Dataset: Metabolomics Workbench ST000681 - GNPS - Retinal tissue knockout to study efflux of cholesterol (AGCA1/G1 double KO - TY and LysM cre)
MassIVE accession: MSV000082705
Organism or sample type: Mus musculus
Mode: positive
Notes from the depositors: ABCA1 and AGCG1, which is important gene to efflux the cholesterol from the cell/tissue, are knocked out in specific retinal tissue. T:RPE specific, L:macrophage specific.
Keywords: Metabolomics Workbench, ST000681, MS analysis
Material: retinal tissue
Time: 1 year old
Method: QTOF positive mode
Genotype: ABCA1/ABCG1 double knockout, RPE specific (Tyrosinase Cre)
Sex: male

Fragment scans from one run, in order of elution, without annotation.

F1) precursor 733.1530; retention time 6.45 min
[125.000 27]
[184.074 1000]
[185.077 259]
[186.078 88]
[575.306 151]
[605.317 403]
[605.551 65]
[714.609 11]
[715.604 29]
[731.269 12]

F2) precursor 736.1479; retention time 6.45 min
[86.098 19]
[125.001 44]
[184.074 1000]
[185.077 321]
[186.078 106]
[497.343 12]
[605.321 16]
[732.612 35]
[733.233 14]
[733.617 140]
[734.230 37]

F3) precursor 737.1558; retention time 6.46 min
[125.000 34]
[184.074 1000]
[185.077 346]
[186.078 212]
[187.081 22]
[735.232 22]
[735.572 102]

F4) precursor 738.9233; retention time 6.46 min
[125.000 27]
[184.074 964]
[185.077 418]
[186.078 358]
[187.081 69]
[736.577 1000]

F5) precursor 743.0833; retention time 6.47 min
[125.001 10]
[184.074 621]
[185.077 26]
[502.333 12]
[601.519 689]
[602.522 374]
[734.569 1000]
[735.572 85]

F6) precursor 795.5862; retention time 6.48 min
[131.086 11]
[145.102 10]
[159.117 10]
[184.073 16]
[266.286 95]
[279.269 66]
[284.294 13]
[354.281 20]
[364.263 256]
[385.275 715]
[420.292 13]
[438.301 19]
[579.535 1000]
[606.554 39]
[607.507 106]
[654.540 14]
[730.519 24]
[737.582 46]
[748.532 92]
[778.559 161]
[795.589 160]

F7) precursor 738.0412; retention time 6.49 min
[125.001 13]
[184.073 533]
[185.076 131]
[186.077 67]
[187.081 11]
[714.600 20]
[731.605 25]
[732.537 12]
[732.610 1000]

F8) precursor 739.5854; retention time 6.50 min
[125.002 10]
[184.073 396]
[185.075 190]
[186.078 165]
[187.081 35]
[624.505 10]
[714.602 20]
[731.606 33]
[732.523 13]
[732.609 971]
[737.578 1000]
[739.584 520]

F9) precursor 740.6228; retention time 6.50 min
[184.073 203]
[185.076 110]
[186.077 126]
[187.081 34]
[188.085 17]
[313.271 37]
[551.488 15]
[551.514 28]
[599.504 284]
[625.521 30]
[681.506 15]
[714.580 13]
[723.520 12]
[731.595 14]
[732.604 1000]
[737.572 989]
[738.579 456]

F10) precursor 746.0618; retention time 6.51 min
[125.000 13]
[146.982 60]
[184.073 819]
[185.076 81]
[186.078 36]
[313.276 47]
[425.277 10]
[478.323 40]
[479.340 17]
[551.502 117]
[552.491 18]
[552.507 13]
[557.506 21]
[573.483 77]
[574.485 76]
[599.502 436]
[625.511 11]
[625.531 13]
[681.503 32]
[681.528 13]
[697.479 151]
[698.480 118]
[730.292 11]
[731.585 18]
[732.607 630]
[734.565 1000]
[735.572 983]
[736.579 60]
[737.577 561]
[738.580 278]
[739.583 562]
[740.524 288]
[740.576 673]

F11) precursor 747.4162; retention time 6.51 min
[146.980 26]
[184.073 734]
[185.078 79]
[186.075 16]
[364.259 44]
[385.280 83]
[441.230 20]
[478.325 37]
[478.343 13]
[479.336 24]
[490.270 71]
[551.495 60]
[552.494 18]
[552.522 22]
[573.486 109]
[574.491 90]
[599.500 127]
[604.537 21]
[605.546 15]
[607.488 12]
[607.521 13]
[625.544 17]
[697.475 159]
[698.478 138]
[699.482 30]
[730.505 15]
[732.613 266]
[734.568 892]
[735.574 1000]
[736.579 128]
[737.579 286]
[738.576 123]
[739.583 267]
[740.475 20]
[740.576 413]
[745.599 119]

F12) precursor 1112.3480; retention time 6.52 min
[146.981 18]
[184.073 21]
[551.504 61]
[573.486 121]
[697.472 214]
[734.567 72]
[735.574 34]
[756.552 1000]
[760.587 41]
[761.583 33]

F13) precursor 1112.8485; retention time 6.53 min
[184.074 17]
[551.501 42]
[573.487 80]
[697.476 146]
[734.571 157]
[735.557 24]
[735.587 38]
[756.549 1000]
[757.553 36]
[760.587 29]
[761.576 13]
[761.606 14]

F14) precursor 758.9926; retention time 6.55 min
[125.000 29]
[146.981 23]
[184.074 1000]
[185.077 126]
[266.288 18]
[279.271 22]
[311.257 488]
[313.277 14]
[364.260 237]
[434.267 42]
[533.492 170]
[573.496 16]
[574.497 14]
[599.504 16]
[600.501 19]
[656.494 14]
[672.372 11]
[674.512 990]
[697.479 24]
[698.489 29]
[723.493 26]
[724.497 24]
[734.568 197]
[735.573 169]
[740.615 11]
[756.555 220]

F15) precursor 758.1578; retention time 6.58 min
[125.000 19]
[184.074 1000]
[185.076 48]
[609.520 388]
[739.618 33]
[750.547 203]
[756.531 17]

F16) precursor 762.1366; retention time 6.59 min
[86.098 23]
[125.001 52]
[184.074 1000]
[185.077 336]
[186.078 103]
[497.347 10]
[609.523 14]
[750.542 13]
[757.628 106]
[758.627 97]
[759.158 24]
[760.158 48]
[760.591 16]

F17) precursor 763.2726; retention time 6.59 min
[125.001 26]
[184.074 1000]
[185.077 389]
[186.078 260]
[187.081 32]
[761.157 49]
[761.591 86]

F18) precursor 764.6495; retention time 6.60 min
[184.074 1000]
[185.077 457]
[186.078 445]
[187.081 98]
[579.534 472]
[623.503 279]
[762.154 43]
[762.591 120]

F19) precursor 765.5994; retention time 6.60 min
[184.074 305]
[185.077 153]
[186.078 194]
[187.081 53]
[188.081 19]
[579.537 232]
[580.533 269]
[623.508 138]
[624.509 134]
[762.159 18]
[763.599 114]
[765.602 1000]

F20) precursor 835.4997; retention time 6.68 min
[86.098 33]
[125.000 74]
[184.073 1000]
[184.857 56]
[184.964 41]
[185.075 293]
[507.361 15]
[524.372 31]
[525.372 41]
[550.327 14]
[551.333 21]
[652.537 27]
[786.601 18]
[832.942 229]

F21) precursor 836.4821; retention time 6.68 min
[86.098 18]
[125.000 49]
[184.073 1000]
[185.076 399]
[186.078 184]
[525.371 22]
[651.534 139]
[833.941 124]

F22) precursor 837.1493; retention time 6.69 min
[125.000 28]
[184.074 1000]
[185.076 306]
[186.078 167]
[651.537 31]
[652.537 109]
[834.934 38]

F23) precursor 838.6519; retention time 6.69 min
[184.074 1000]
[185.076 380]
[186.078 301]
[187.081 52]
[652.539 92]
[653.546 413]
[835.941 52]
[836.607 484]

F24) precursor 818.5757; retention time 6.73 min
[184.074 310]
[387.291 199]
[390.278 73]
[510.299 13]
[635.540 572]
[677.547 144]
[718.567 15]
[760.584 568]
[770.582 18]
[776.562 1000]
[810.599 59]

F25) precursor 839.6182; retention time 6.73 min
[184.074 235]
[185.077 37]
[186.077 29]
[387.286 23]
[635.541 127]
[654.553 140]
[677.554 129]
[760.584 599]
[776.561 275]
[810.602 68]
[818.608 1000]
[839.615 609]

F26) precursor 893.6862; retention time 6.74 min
[184.075 226]
[185.077 36]
[186.079 19]
[635.539 49]
[651.529 37]
[652.538 21]
[653.546 23]
[654.555 177]
[677.553 54]
[698.514 15]
[752.555 21]
[760.585 267]
[776.564 117]
[792.560 45]
[810.606 472]
[818.604 480]
[834.604 56]
[835.605 1000]
[839.622 756]

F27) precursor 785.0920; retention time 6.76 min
[184.074 110]
[185.077 28]
[186.078 11]
[203.179 14]
[269.232 13]
[292.299 16]
[361.275 300]
[364.263 21]
[387.290 70]
[390.275 169]
[484.282 21]
[609.520 167]
[745.623 51]
[750.559 1000]

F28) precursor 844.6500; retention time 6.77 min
[170.058 23]
[184.074 383]
[524.370 24]
[526.334 14]
[627.543 11]
[651.531 615]
[679.560 15]
[703.570 80]
[762.591 47]
[786.604 896]
[787.472 10]
[810.602 1000]
[811.588 11]
[820.588 783]

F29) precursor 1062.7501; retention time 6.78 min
[184.074 157]
[727.567 73]
[786.603 54]
[810.604 1000]
[820.597 24]
[860.617 204]
[868.650 197]
[1062.740 95]

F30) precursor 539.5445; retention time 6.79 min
[252.270 35]
[253.273 36]
[264.270 368]
[265.273 414]
[282.280 49]
[283.284 56]
[491.499 31]
[503.502 96]
[521.513 1000]
